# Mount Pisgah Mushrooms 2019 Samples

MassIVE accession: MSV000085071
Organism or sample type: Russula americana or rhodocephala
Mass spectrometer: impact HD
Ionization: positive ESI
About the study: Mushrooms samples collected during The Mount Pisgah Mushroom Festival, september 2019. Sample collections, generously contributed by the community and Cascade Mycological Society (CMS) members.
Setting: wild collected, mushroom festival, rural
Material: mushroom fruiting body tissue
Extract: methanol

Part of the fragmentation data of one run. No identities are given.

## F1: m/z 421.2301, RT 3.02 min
421.228=2981,406.245=1766,405.243=10000,403.218=1105,402.195=2996,387.231=790,370.205=1338,361.253=1968,359.257=1113,346.192=1168,343.243=880,341.195=1328,340.192=6050,338.176=1084,328.181=1888,327.196=2250,326.211=1195,324.195=1066,323.184=743,322.181=3323,312.195=1021,302.200=967,300.184=842,292.177=1312,284.189=1852,282.173=1057,274.167=1451,248.149=688,230.137=2094,218.075=870,213.110=775,187.128=715,130.025=2932,114.076=1085,112.060=1379,70.033=703

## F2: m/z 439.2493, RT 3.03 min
439.251=4785,437.294=10000,436.218=705,422.244=573,421.242=2913,420.288=573,419.284=2030,403.248=642,395.258=1505,378.221=587,361.206=840,360.210=1372,347.185=567,344.186=889,343.192=1548,342.198=642,318.195=1019,317.214=776,316.215=621,314.202=1967,300.184=920,299.202=586,298.205=612,297.191=634,296.188=659,248.147=612,230.137=861,228.122=583,217.106=652,197.113=699,187.130=576,184.054=833,175.128=775,173.111=737,130.025=773,112.060=1361

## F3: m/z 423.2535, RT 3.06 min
423.254=3296,421.236=1938,420.285=1511,406.261=2421,405.264=10000,403.226=1345,361.275=1008,359.255=2169,359.237=2473,343.262=1637,343.191=2031,341.221=988,340.192=1355,328.185=1504,327.195=1411,324.195=1493,300.183=1230,299.203=977,298.132=1693,296.198=997,288.182=1242,284.188=1277,282.173=1431,274.167=1158,272.150=949,256.155=2037,254.174=1526,244.153=901,230.138=1848,215.089=1038,189.107=911,184.088=1110,173.111=1301,130.025=958,114.077=2272,112.059=1075

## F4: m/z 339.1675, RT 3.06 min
339.167=913,337.203=486,325.151=473,324.149=5708,323.162=325,302.162=277,297.184=297,282.136=579,280.153=244,279.172=246,274.166=258,252.123=858,238.143=1761,235.117=291,226.142=281,225.133=252,217.105=928,213.129=804,212.125=10000,205.104=362,199.093=295,189.108=520,175.091=247,173.111=613,171.095=1215,168.044=496,161.110=490,156.071=243,147.094=236,145.077=255,131.060=512,130.026=787,121.039=430,119.059=236,105.042=337,86.030=641

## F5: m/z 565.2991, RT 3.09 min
550.312=1382,305.124=898,295.174=3245,294.162=1030,293.159=5981,284.149=936,283.141=2610,282.209=1151,281.127=951,272.152=853,266.131=926,265.129=6729,263.113=853,256.153=1483,248.123=1189,247.117=7021,245.101=1160,233.137=870,232.059=10000,231.119=1032,229.106=2241,219.120=2061,217.104=1144,216.061=832,206.107=1600,205.104=7939,201.108=1786,187.093=1364,186.049=3164,185.113=1019,184.088=1189,184.054=8091,173.112=1610,159.095=1133,104.079=1709,102.026=1388

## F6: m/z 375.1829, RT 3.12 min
375.183=1842,358.156=557,340.144=700,332.175=1151,330.160=1143,314.163=881,312.148=742,286.167=1324,284.151=1814,266.140=645,264.073=700,248.149=782,247.135=531,246.133=4229,236.075=586,230.136=719,230.109=1354,229.106=10000,228.121=1841,220.080=1918,218.063=1078,211.093=902,204.120=575,202.111=849,201.108=4429,190.067=620,187.092=1866,187.056=1223,183.096=844,173.111=650,159.095=1454,159.059=533,152.048=1046,138.031=721,130.025=1242,107.058=2500

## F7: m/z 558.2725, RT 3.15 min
558.273=250,345.198=299,344.195=2395,343.192=10000,326.165=815,307.141=203,293.159=336,291.143=374,289.128=748,282.136=257,216.062=1044,214.141=688,197.114=960,170.053=239

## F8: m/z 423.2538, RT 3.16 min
423.255=10000,421.234=777,405.248=1663,403.216=1219,387.245=1028,370.203=852,357.208=1113,346.192=852,344.243=2139,343.241=9487,342.159=1536,340.192=898,332.176=2129,328.181=1696,327.199=1927,326.213=3340,314.164=2478,296.153=2047,286.168=2629,285.191=1208,284.188=6157,283.204=2469,281.188=1317,268.156=2712,248.149=2048,242.138=1241,232.153=1191,231.139=987,230.137=5601,213.110=1134,203.124=871,187.129=1240,185.113=753,128.046=5801,114.076=3477,112.060=969

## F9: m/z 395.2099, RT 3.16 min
359.223=2108,342.158=1693,332.175=7852,330.158=2220,314.164=6172,308.200=5747,302.162=3679,296.153=2104,287.171=1730,286.167=10000,284.152=3455,268.154=3484,256.154=3191,248.149=5649,246.133=3184,231.121=3235,230.137=5376,229.106=2815,228.123=2131,218.135=3713,217.106=2507,214.141=1750,213.109=1541,203.124=3132,201.109=4355,189.107=1841,187.128=1790,185.113=3188,173.112=4744,171.095=3298,162.055=1803,161.110=2188,159.094=2483,147.094=1726,135.092=1604,130.024=2632

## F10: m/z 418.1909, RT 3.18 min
418.193=2627,416.210=549,401.182=825,400.180=4270,399.182=3955,384.181=520,383.168=770,382.166=2991,372.184=584,356.186=908,355.175=1733,354.171=6738,340.190=914,338.175=1455,337.163=2054,336.161=10000,327.179=513,326.175=2299,322.180=680,314.164=542,310.180=1592,296.188=491,296.151=517,278.064=714,242.101=623,232.055=602,230.137=684,227.090=558,217.104=464,201.109=1401,199.094=499,173.112=878,136.026=728,128.045=627,110.045=592,95.031=494

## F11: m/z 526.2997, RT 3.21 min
524.267=797,483.275=279,349.250=944,348.205=295,346.199=224,345.198=977,344.195=2954,343.192=10000,327.169=353,326.165=869,265.176=220,254.139=412,253.126=220,248.150=237,232.059=1238,230.138=254,217.105=223,216.064=211,215.142=210,214.141=905,198.116=259,197.114=1267,186.049=682,184.088=696,173.111=263,147.094=254,138.079=341,130.025=341,102.026=266

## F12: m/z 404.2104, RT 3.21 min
404.206=1586,402.194=2517,388.209=1869,387.255=1779,384.185=1453,375.250=1254,368.186=1609,356.186=4558,343.192=1284,342.200=1437,340.191=5996,338.176=3911,328.190=1184,325.195=2737,324.196=10000,322.180=4697,312.193=1458,298.206=1583,298.131=1375,284.188=1288,252.072=1664,242.138=2047,236.077=1390,230.137=3557,228.120=1637,214.142=1674,213.111=2361,201.108=1689,197.112=1323,187.128=1453,185.113=1941,173.110=2314,138.032=1194,136.038=1931,130.026=2266,95.032=2198

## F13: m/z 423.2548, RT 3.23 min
423.253=6167,421.237=3845,407.210=1570,406.269=1231,405.263=3638,389.200=2013,387.230=1479,361.275=1886,344.245=1949,343.242=10000,327.200=1271,326.212=3542,318.158=1455,300.148=2089,298.130=2157,290.163=6436,285.191=1581,284.188=5923,283.204=2159,283.081=1204,281.188=1484,272.151=5737,260.150=3008,256.155=1560,255.084=4082,246.133=1785,244.155=1207,242.139=2910,232.152=1398,231.121=1301,230.138=2374,213.109=1533,187.129=1814,175.128=1636,173.111=1790,114.076=3228

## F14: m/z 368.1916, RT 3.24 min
368.197=426,352.192=466,350.184=436,332.175=391,324.196=239,322.181=476,314.164=214,309.203=1094,308.201=10000,306.186=497,304.179=692,296.200=347,286.167=570,253.153=237,252.134=249,226.143=824,215.144=225,214.142=2408,213.132=230,212.126=388,202.079=389,199.129=498,198.113=440,198.057=480,197.113=2605,188.099=286,187.128=283,174.082=1559,173.111=836,162.080=259,154.028=354,152.048=215,147.094=1329,135.093=233,104.079=845,95.032=1514

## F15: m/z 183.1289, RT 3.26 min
170.088=639,169.077=804,169.048=437,167.058=759,157.078=481,156.070=1000,155.063=3330,155.039=525,154.052=696,153.045=627,152.036=747,150.038=481,144.071=430,143.063=1342,142.054=1487,141.046=2715,138.079=5186,131.060=962,129.042=1779,128.038=3083,123.055=1335,121.075=791,119.057=487,115.027=1443,105.041=994,102.028=4348,98.956=456,96.032=532,95.057=437,95.031=2988,91.024=443,83.031=709,81.039=500,79.025=437,73.052=690,72.049=10000

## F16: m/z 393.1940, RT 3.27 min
360.190=972,359.187=6660,343.164=629,342.160=5190,341.212=591,332.174=917,330.160=892,315.166=969,314.164=6660,313.180=865,312.147=527,302.163=589,297.156=540,296.152=4634,286.167=2402,284.152=1777,269.159=731,268.156=4756,256.155=680,248.149=1848,246.133=1772,232.153=753,231.122=3301,230.137=10000,229.106=891,228.121=907,220.151=569,218.137=1076,213.109=1827,203.124=1921,201.109=1632,187.128=1506,185.113=2168,173.112=1080,130.025=4397,84.051=533

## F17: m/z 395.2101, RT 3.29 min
360.190=1127,359.187=5376,343.163=782,342.160=4370,332.175=743,315.166=1334,314.164=6567,313.179=760,302.164=393,298.167=399,297.156=962,296.152=4526,287.172=555,286.167=2430,284.152=922,278.140=462,269.159=1289,268.156=5532,248.149=1816,246.132=677,232.125=541,231.123=3472,230.137=10000,228.122=631,220.152=528,213.110=1854,203.125=2009,202.140=466,201.109=806,187.128=1633,185.113=2449,173.112=790,160.054=456,159.095=436,130.025=4565,84.014=403

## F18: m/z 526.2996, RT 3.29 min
345.197=481,344.194=3000,343.191=10000,327.168=281,326.164=1075,298.131=528,263.111=641,216.062=293,214.142=981,198.116=229,197.113=1497,184.088=500,147.094=269,130.025=256

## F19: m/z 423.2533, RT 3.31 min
423.253=7935,421.238=479,420.243=429,406.245=1533,405.242=6636,387.230=959,370.205=582,361.252=556,344.242=2211,343.240=10000,328.182=1257,327.199=1431,326.213=2734,309.185=424,302.202=689,302.163=334,301.217=1129,285.192=1182,284.188=4636,283.204=1790,282.175=394,281.188=896,272.152=333,244.155=353,242.139=1186,233.156=432,232.153=2610,231.141=393,230.138=1997,213.110=552,187.129=737,115.079=325,114.076=4924,112.060=1176,97.048=414,70.033=524

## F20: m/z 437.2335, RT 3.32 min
437.234=10000,420.287=489,420.230=201,419.284=1580,419.227=754,401.237=129,391.249=182,360.172=517,359.187=195,343.164=160,342.161=683,341.177=168,332.176=195,314.164=535,302.200=279,298.205=169,297.155=178,296.189=160,296.152=829,286.167=204,284.188=137,270.135=196,263.132=149,262.130=854,245.119=223,244.118=1105,230.138=141,219.120=173,217.105=235,201.109=318,189.107=144,173.112=219,135.092=147,123.092=159,112.060=158,70.033=138

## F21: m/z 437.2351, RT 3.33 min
437.236=10000,420.287=551,420.246=287,419.283=1820,419.239=902,401.236=540,391.250=281,360.172=495,359.187=224,342.161=746,320.211=486,314.165=580,303.203=632,302.200=2891,298.204=246,296.188=269,296.153=967,295.117=252,286.168=217,285.192=425,284.188=1892,274.203=284,270.135=225,267.120=1059,262.130=897,245.117=299,244.118=1420,230.137=252,217.105=304,203.125=270,201.109=505,189.106=295,187.128=230,178.066=321,173.112=300,123.092=298

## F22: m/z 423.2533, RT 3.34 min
423.252=8931,421.237=2227,420.233=1759,405.264=3584,405.238=3787,403.225=3044,387.251=2079,387.221=2365,359.238=2139,344.266=2847,344.245=2285,343.259=9419,343.243=10000,343.193=3787,326.213=3008,302.199=2083,302.163=2649,300.219=1791,298.204=1980,288.183=2310,284.188=6431,283.203=1719,282.174=2283,272.151=2114,260.150=2373,244.154=2008,242.138=2913,232.153=2905,230.137=3523,197.114=2642,189.107=2128,187.129=1956,173.112=1770,114.076=7485,112.060=3396,70.033=1929

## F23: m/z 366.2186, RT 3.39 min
366.218=3188,350.186=1472,348.207=1748,332.176=1699,330.195=1218,324.195=10000,322.225=1133,322.181=3677,308.201=2263,306.185=1881,304.180=2430,302.199=7520,296.200=1102,286.167=2673,284.188=5361,274.201=1296,242.138=2354,230.138=2720,229.126=1425,228.122=5229,224.075=1411,214.141=1379,213.109=2208,203.125=1231,201.108=1100,198.059=1262,196.078=6626,187.129=3533,185.112=2229,173.112=1656,168.080=1342,159.094=1077,154.028=1064,150.069=1993,145.078=1307,95.032=3792

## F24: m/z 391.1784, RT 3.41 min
357.143=457,356.140=2529,338.128=201,329.147=325,328.144=1610,327.244=643,311.135=282,310.217=382,310.132=1606,301.151=346,300.147=1857,284.143=245,283.139=2029,282.136=10000,268.192=375,254.139=410,244.118=944,227.090=568,217.105=208,202.112=211,201.109=1534,199.093=610,173.112=332,171.095=314,114.076=411,84.014=396

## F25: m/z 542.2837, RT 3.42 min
542.282=4526,498.296=2776,396.213=4736,395.227=3184,378.215=1647,377.215=4441,357.210=4382,352.220=1863,350.202=4514,333.221=1965,300.146=2241,291.110=1891,289.127=7539,287.115=2429,285.096=1925,277.128=9229,277.092=4783,275.113=1819,272.076=1941,263.113=3486,249.133=1653,247.116=1759,244.082=10000,233.100=2150,232.059=7134,230.136=1875,216.061=1683,215.126=1797,200.090=3311,197.114=1837,187.127=1653,186.051=2188,184.086=3337,147.053=3655,130.025=2693,102.027=1978

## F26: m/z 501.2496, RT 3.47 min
288.174=205,287.171=1860,286.167=10000,216.063=1066,197.114=981,170.053=367

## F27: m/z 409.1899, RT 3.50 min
407.259=1130,356.140=571,346.156=345,330.195=301,328.143=1165,310.132=663,301.150=883,300.147=3928,298.132=340,286.204=266,286.168=791,284.146=479,283.139=1929,282.136=10000,272.151=445,262.130=698,254.140=502,245.103=1077,244.117=770,232.154=431,230.138=293,229.106=365,228.122=344,227.089=423,219.123=317,217.104=1730,201.108=1050,200.100=563,199.094=708,189.108=629,173.112=555,171.096=386,163.127=276,161.110=489,130.025=344,84.014=323

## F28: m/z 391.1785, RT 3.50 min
389.243=3699,372.173=1450,359.224=3662,330.159=1731,328.143=1956,314.165=2566,313.216=2069,312.149=1758,302.163=2089,301.151=1870,300.148=10000,298.131=1833,296.152=1658,290.198=1675,286.168=2432,284.151=3955,282.136=5991,274.166=4419,268.154=2084,266.140=1946,262.129=2839,256.156=1744,246.135=1368,245.102=2275,244.118=1632,230.138=6499,229.106=2629,228.123=5518,219.119=1433,217.105=4463,214.143=1433,201.109=4998,189.106=1737,173.111=2620,130.025=2817,84.051=2362

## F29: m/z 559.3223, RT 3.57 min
293.156=362,292.148=1669,291.144=10000,289.128=590,274.136=737,273.133=4165,232.059=382

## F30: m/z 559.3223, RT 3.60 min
378.197=468,343.193=211,333.192=247,332.190=1123,322.159=1050,321.156=6484,314.163=245,308.143=456,307.140=2170,306.128=222,305.124=1246,294.164=1786,294.128=401,293.160=9907,293.125=2581,292.147=1830,291.144=10000,290.134=1159,289.128=4543,288.142=495,287.113=300,276.114=222,275.111=1532,274.137=698,273.133=4114,271.117=586,263.148=324,261.095=411,233.137=375,232.058=413,231.120=232,215.125=203,187.128=255,186.050=236,184.089=1208,138.078=433

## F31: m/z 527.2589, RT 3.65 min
482.351=320,480.337=262,354.172=233,344.214=361,344.177=240,314.200=207,307.141=244,298.204=699,293.123=371,291.144=229,289.126=289,287.114=319,277.162=348,277.125=520,276.152=347,276.115=1871,275.148=1497,275.112=10000,273.132=249,272.103=342,258.102=405,257.101=2517,249.135=336,247.116=558,233.137=258,231.121=434,230.136=229,229.103=323,217.106=276,215.124=328,203.125=260,201.108=253,189.108=237,187.129=235,184.089=467,173.113=201

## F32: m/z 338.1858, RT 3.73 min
320.176=698,302.164=707,300.146=310,290.162=866,277.163=333,275.169=1447,274.167=10000,272.151=971,264.186=385,260.150=466,256.156=2664,254.139=573,246.169=1220,244.154=400,242.138=920,231.122=333,228.158=598,218.174=335,217.105=362,203.125=730,201.108=622,189.108=359,187.128=1003,185.113=428,173.112=579,168.043=388,161.110=456,159.094=497,152.048=499,145.078=369,133.076=342,131.060=394,123.091=792,122.034=444,119.059=331,105.042=343

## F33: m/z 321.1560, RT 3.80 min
321.156=10000,305.153=200,304.149=1154,303.145=8931,302.165=193,289.128=1077,278.162=388,275.171=1505,274.167=5898,271.116=980,260.151=309,257.159=184,256.154=716,246.170=667,243.121=187,242.139=296,233.157=389,232.153=1948,231.120=662,228.159=195,213.109=231,209.135=208,203.125=555,189.107=186,185.113=235,180.045=264,173.111=229,161.111=238,136.051=197,133.077=239,119.060=180

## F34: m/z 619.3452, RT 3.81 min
353.221=278,323.162=230,322.160=1869,321.156=10000,303.145=922,289.129=584

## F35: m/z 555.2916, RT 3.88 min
553.324=258,552.329=419,321.155=215,308.143=261,307.139=2556,306.165=662,306.128=246,305.160=3545,305.124=1689,304.148=596,304.111=272,303.144=3179,303.109=1467,302.161=474,301.131=315,300.146=228,293.162=241,291.141=1228,290.132=1691,289.128=9561,288.137=271,287.113=551,276.151=1407,275.148=10000,273.132=858,271.117=378,235.153=554,233.102=262,217.141=620,205.140=393,187.129=258,185.057=415,184.053=5376,124.975=304,104.079=974,86.066=217

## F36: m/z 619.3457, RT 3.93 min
540.006=324,323.165=324,322.160=1813,321.156=10000,290.132=653,289.129=3896

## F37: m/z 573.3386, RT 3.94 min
363.207=245,362.202=2534,323.164=373,322.160=1819,321.156=10000,305.160=612,303.145=339,291.145=706,290.132=386,289.129=2064,275.147=326,273.134=464,216.063=206,197.114=288

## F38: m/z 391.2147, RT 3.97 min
359.187=598,348.187=547,346.190=1080,343.163=786,342.160=4543,315.168=1490,314.164=7695,301.188=489,300.184=2338,300.148=1564,297.155=1455,296.152=7065,282.135=356,278.141=495,269.159=1803,268.156=10000,262.166=1469,262.129=327,240.158=418,240.086=523,231.140=1267,230.138=8369,229.106=522,228.122=1407,214.113=306,213.110=1500,212.125=418,212.089=360,201.108=623,190.104=554,187.129=1137,186.115=331,185.113=1689,173.112=504,130.025=366,107.057=589

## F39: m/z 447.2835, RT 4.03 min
447.282=3621,445.219=2915,431.255=2444,429.266=2764,429.232=3416,415.252=2661,413.223=2625,373.172=4033,328.218=4473,316.180=3540,314.202=2450,302.199=9624,302.164=2661,300.182=4758,290.164=3931,286.168=5869,286.132=3479,284.189=3208,284.149=2554,274.166=3057,272.149=5269,270.134=2803,256.156=3799,229.105=2483,226.142=2493,215.125=10000,213.109=2585,201.109=7700,197.113=4700,187.128=3225,185.113=2866,173.111=3972,153.017=2888,145.077=2499,145.040=2656,136.037=5547

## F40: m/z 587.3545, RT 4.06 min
470.309=202,387.198=488,358.192=240,354.224=217,353.221=1235,342.158=293,321.156=259,307.167=327,306.164=1954,305.160=10000,303.145=490,291.145=406,289.128=338,288.115=264,287.113=346,274.136=306,273.132=1396,272.151=201,233.137=436,215.125=416,187.128=206
